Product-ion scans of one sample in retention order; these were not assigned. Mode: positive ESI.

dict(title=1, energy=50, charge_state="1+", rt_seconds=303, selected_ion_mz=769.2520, ions=[(109.0599,229),(110.0695,221),(130.0662,217),(498.1551,296),(521.1417,1000),(594.1691,795),(612.1765,248),(628.8871,241),(656.1588,298)])

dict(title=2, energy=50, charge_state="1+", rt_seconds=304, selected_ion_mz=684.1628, ions=[(83.0606,385),(156.0447,366),(194.8817,388),(281.1611,383),(390.9045,413),(521.1388,1000)])

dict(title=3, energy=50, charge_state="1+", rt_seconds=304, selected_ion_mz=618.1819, ions=[(301.8473,60),(469.1054,57),(471.1122,58),(486.1246,113),(498.1500,105),(499.1519,124),(500.1483,348),(501.1397,1000),(559.1685,86),(560.1636,666)])

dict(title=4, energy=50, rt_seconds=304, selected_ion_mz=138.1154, ions=[(47.0531,166),(91.1069,1000),(91.1134,140),(92.1099,390)])

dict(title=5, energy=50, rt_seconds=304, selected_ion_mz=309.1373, ions=[(50.4372,480),(59.0493,1000),(59.4908,515),(62.1003,509),(86.3335,525),(96.8472,580),(115.7450,568),(119.4996,566),(146.5738,479),(230.1387,585),(270.9117,608)])

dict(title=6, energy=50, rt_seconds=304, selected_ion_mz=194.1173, ions=[(86.9539,391),(94.9896,443),(135.0444,1000),(164.8930,326)])

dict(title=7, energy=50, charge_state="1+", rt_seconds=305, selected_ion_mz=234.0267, ions=[(51.0866,826),(52.7242,790),(59.8469,870),(89.5132,1000),(182.4036,894),(227.3914,847)])

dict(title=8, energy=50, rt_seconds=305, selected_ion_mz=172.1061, ions=[(58.0651,13),(67.0542,33),(82.0100,13),(99.0902,23),(109.0742,80),(109.1011,18),(110.0095,13),(113.0695,21),(126.1009,1000),(137.0692,25),(172.1068,30)])

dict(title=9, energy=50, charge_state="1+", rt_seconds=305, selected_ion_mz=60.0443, ions=[(42.0338,14),(43.0178,351),(60.0443,1000)])

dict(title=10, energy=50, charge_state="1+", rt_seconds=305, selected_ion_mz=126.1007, ions=[(47.8644,73),(99.0902,92),(105.4683,76),(109.0742,390),(112.1964,70),(126.1007,1000)])

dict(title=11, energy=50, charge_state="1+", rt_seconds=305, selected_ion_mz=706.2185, ions=[(194.0911,212),(461.7788,178),(498.1492,515),(557.1648,791),(616.1738,1000)])

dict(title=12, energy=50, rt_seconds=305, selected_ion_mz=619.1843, ions=[(66.8854,74),(485.1107,72),(486.1264,94),(498.1489,99),(499.1510,208),(500.1507,406),(501.1414,1000),(559.1755,93),(560.1606,758)])

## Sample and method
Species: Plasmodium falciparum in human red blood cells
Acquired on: Thermo Orbitrap Exploris 240
Sample: material: red blood cells; health: infected; time: 12 h; strain: PfD7-GFP; treatment: vehicle (DMSO); chromatography: HILIC; Atlantis Premier BEH Z-HILIC (100 x 2.1mm, 1.7um)
Data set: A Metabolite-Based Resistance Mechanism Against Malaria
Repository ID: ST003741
